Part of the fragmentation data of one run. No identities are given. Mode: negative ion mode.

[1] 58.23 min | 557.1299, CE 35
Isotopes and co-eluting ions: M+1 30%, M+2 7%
10-100% | 513.114
0-10% | 349.163, 471.190

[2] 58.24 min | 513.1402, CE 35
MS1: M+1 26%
10-100% | 162.952, 349.157, 469.223
0-10% | 187.108, 325.086, 347.297, 359.150, 367.227, 485.416, 491.265, 494.575, 495.304

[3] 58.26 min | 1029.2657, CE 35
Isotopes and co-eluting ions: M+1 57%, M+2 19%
10-100% | 985.134
0-10% | 291.056, 325.120, 659.138, 703.155, 821.171

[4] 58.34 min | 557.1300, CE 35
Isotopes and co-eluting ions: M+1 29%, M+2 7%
10-100% | 513.153
0-10% | 349.257, 471.173, 535.057

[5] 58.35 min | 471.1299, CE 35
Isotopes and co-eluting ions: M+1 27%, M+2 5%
10-100% | 163.025, 307.116, 325.233, 427.165
0-10% | 144.998, 289.068, 453.195

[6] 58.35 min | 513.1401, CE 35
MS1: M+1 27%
10-100% | 163.062, 349.229, 469.175
0-10% | 187.050, 325.182, 347.263, 367.099, 495.250

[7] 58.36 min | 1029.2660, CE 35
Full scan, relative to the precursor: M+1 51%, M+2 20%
10-100% | 985.183
0-10% | 291.167, 658.843, 821.186, 942.990

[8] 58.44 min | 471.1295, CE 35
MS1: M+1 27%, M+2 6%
10-100% | 162.960, 307.157, 325.038, 427.203
0-10% | 145.077, 289.211

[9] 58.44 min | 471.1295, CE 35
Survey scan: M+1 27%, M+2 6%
10-100% | 162.995, 164.001, 307.152, 308.214, 325.064, 326.107, 427.209, 428.227
0-10% | 145.081, 146.044, 161.007, 289.135, 290.261, 454.208

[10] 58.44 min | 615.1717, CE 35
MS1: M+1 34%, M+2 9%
10-100% | 307.118, 427.249, 451.172, 469.192, 471.212, 509.198, 513.154, 553.127
0-10% | 229.178, 305.149, 325.148, 349.197, 367.162, 389.248, 407.112, 425.267, 453.315, 542.117, 543.178, 555.219, 564.255, 571.281, 584.242, 585.213

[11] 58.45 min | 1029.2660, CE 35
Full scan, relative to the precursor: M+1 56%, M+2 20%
10-100% | 985.189
0-10% | 291.212, 617.134, 821.102, 943.142

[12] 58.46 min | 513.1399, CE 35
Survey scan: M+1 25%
10-100% | 163.076, 349.123, 469.186
0-10% | 186.977, 325.188, 338.139, 367.203, 409.209, 425.204, 453.253, 470.317, 495.143

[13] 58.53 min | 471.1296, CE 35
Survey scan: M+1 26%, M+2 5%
10-100% | 162.984, 307.125, 325.186, 427.225
0-10% | 145.052, 289.232

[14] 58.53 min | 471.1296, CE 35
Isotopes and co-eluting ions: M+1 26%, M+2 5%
10-100% | 163.037, 164.103, 307.115, 308.100, 325.125, 326.139, 427.196, 428.195
0-10% | 145.031, 289.173

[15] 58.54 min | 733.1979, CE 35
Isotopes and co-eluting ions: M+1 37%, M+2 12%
10-100% | 545.171, 563.313, 688.551, 689.229
0-10% | 280.810, 327.291, 388.189, 409.236, 417.504, 423.470, 525.162, 527.982, 566.256, 571.427, 585.978, 587.292, 594.052, 601.505, 605.046, 606.270, 631.297, 636.403, 645.135, 646.491, 648.711, 655.419, 672.246, 673.041, 673.657, 689.997, 695.227, 702.255, 703.387, 713.853, 714.484, 715.244

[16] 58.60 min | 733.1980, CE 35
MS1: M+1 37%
10-100% | 688.561, 689.235
0-10% | 313.390, 347.052, 362.770, 493.283, 515.388, 527.140, 545.242, 546.132, 550.958, 556.810, 563.215, 564.499, 587.137, 588.235, 590.840, 599.549, 601.683, 603.523, 605.411, 606.075, 607.226, 609.323, 611.763, 635.063, 647.199, 670.983, 687.146, 691.430, 696.550, 700.520, 714.184, 715.377, 723.204

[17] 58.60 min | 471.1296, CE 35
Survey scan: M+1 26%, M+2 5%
10-100% | 162.979, 164.084, 307.152, 308.127, 325.112, 326.147, 427.173, 428.171
0-10% | 145.026, 146.064, 187.017, 289.171, 290.217, 454.277

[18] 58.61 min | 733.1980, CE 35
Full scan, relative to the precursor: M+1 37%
10-100% | 339.128, 423.516, 424.424, 484.245, 509.086, 525.926, 535.494, 539.451, 545.293, 556.493, 563.020, 564.362, 573.941, 583.376, 586.297, 588.657, 590.402, 591.511, 602.091, 628.494, 631.546, 633.576, 642.972, 645.641, 647.401, 657.067, 670.967, 673.284, 673.964, 689.484, 690.298, 701.710, 702.462, 704.052, 713.954, 715.268

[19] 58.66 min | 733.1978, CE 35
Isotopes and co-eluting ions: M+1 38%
10-100% | 689.216
0-10% | 367.937, 425.119, 511.213, 545.397, 546.320, 557.455, 563.251, 569.358, 571.196, 587.374, 592.983, 601.212, 605.381, 634.818, 647.349, 668.829, 670.423, 672.040, 686.410, 687.097, 687.726, 696.622, 709.674, 714.135, 715.273

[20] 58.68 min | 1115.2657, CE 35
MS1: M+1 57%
10-100% | 1027.160, 1070.974
0-10% | 863.062, 985.318, 1028.836, 1097.257

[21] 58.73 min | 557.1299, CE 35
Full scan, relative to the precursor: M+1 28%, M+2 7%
10-100% | 513.167
0-10% | 349.179, 471.216, 535.004

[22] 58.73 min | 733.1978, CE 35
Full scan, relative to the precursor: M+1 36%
10-100% | 360.877, 362.379, 387.302, 404.092, 428.250, 454.539, 470.066, 487.419, 523.783, 527.538, 537.156, 546.310, 557.495, 558.701, 563.191, 587.261, 600.915, 608.378, 611.125, 617.535, 622.365, 642.841, 645.352, 648.471, 665.429, 687.010, 687.737, 689.458, 690.340, 691.266, 698.119, 704.416, 712.945, 715.398, 716.484, 717.358

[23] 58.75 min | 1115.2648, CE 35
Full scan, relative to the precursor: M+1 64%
10-100% | 1027.113, 1071.060
0-10% | 800.929, 1028.848, 1097.203

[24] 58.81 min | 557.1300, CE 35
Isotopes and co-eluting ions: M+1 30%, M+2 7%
10-100% | 513.114
0-10% | 349.192, 471.207, 535.108

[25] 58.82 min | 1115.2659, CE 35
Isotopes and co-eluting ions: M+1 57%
10-100% | 1027.196, 1070.899
0-10% | 863.433, 985.151, 1029.069, 1053.144, 1096.986

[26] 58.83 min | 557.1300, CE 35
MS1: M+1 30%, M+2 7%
10-100% | 513.185, 514.120
0-10% | 349.151, 471.279, 535.154

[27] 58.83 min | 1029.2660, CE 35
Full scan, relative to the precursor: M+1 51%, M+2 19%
10-100% | 985.097
0-10% | 853.304, 864.540

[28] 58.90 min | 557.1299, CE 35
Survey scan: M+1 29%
10-100% | 513.111
0-10% | 349.120, 471.249, 535.084

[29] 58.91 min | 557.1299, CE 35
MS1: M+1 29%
10-100% | 513.180, 514.154
0-10% | 349.271, 471.167, 535.397

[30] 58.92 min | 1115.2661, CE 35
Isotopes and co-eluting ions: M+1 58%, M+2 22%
10-100% | 1027.159, 1028.153, 1070.973, 1071.904
0-10% | 863.167, 864.368, 985.249, 986.251, 1029.084, 1030.043

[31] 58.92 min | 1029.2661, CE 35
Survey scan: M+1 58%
10-100% | 985.138
0-10% | 820.846, 943.248, 1011.200

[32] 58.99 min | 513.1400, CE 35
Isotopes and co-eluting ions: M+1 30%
10-100% | 163.016, 349.083, 367.211, 469.285
0-10% | 145.111, 187.181, 289.096, 291.195, 307.258, 325.255, 409.232, 491.072

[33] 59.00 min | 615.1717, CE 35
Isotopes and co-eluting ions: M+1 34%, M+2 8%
10-100% | 307.180, 427.275, 469.184, 471.160, 513.237
0-10% | 229.272, 325.104, 349.110, 367.194, 389.065, 425.255, 451.192, 509.246, 542.069, 543.244, 553.224, 571.037, 584.231

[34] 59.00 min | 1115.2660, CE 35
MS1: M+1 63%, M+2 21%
10-100% | 1028.214, 1072.023
0-10% | 1027.089, 1029.737, 1097.603

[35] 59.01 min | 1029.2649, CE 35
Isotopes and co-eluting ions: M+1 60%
10-100% | 985.131
0-10% | 291.302, 658.972, 721.201, 821.292, 865.253, 942.935

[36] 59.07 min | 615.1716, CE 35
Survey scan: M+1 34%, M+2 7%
10-100% | 307.174, 427.319, 469.166, 471.173, 513.101
0-10% | 229.175, 325.205, 349.231, 367.231, 389.151, 407.107, 451.128, 509.216, 553.135, 571.194

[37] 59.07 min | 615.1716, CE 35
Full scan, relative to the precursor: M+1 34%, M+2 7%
10-100% | 428.287, 469.293, 470.238, 471.151, 472.149, 514.190, 554.109
0-10% | 229.181, 230.122, 306.195, 307.131, 308.157, 325.165, 326.047, 349.269, 350.201, 367.245, 390.270, 425.200, 427.286, 451.141, 452.134, 510.338, 512.997, 542.740, 543.698, 564.878, 571.958, 584.788, 593.817, 595.289

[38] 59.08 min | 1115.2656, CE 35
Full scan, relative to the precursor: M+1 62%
10-100% | 1027.593, 1028.313, 1071.282, 1072.030
0-10% | 986.223, 1009.668, 1029.927, 1039.443, 1053.887, 1098.001

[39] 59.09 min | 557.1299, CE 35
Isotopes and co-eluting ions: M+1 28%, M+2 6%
10-100% | 513.133, 514.177
0-10% | 162.992, 349.164, 375.338, 393.174, 409.275, 469.185, 471.204, 535.248, 539.326

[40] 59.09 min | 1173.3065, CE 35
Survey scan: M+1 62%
10-100% | 1129.262
0-10% | 469.092, 965.147, 985.298, 1087.018, 1128.628

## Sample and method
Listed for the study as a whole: Petroselinum crispum, blank sample
Instrument: LTQ-FT (Thermo Fisher Scientific)
Sample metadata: organism: Petroselinum crispum; tissue: shoot; treatment: greenhouse grown, 15N labeled; cultivar: Paramount
Title: LC-MS analysis of parsley
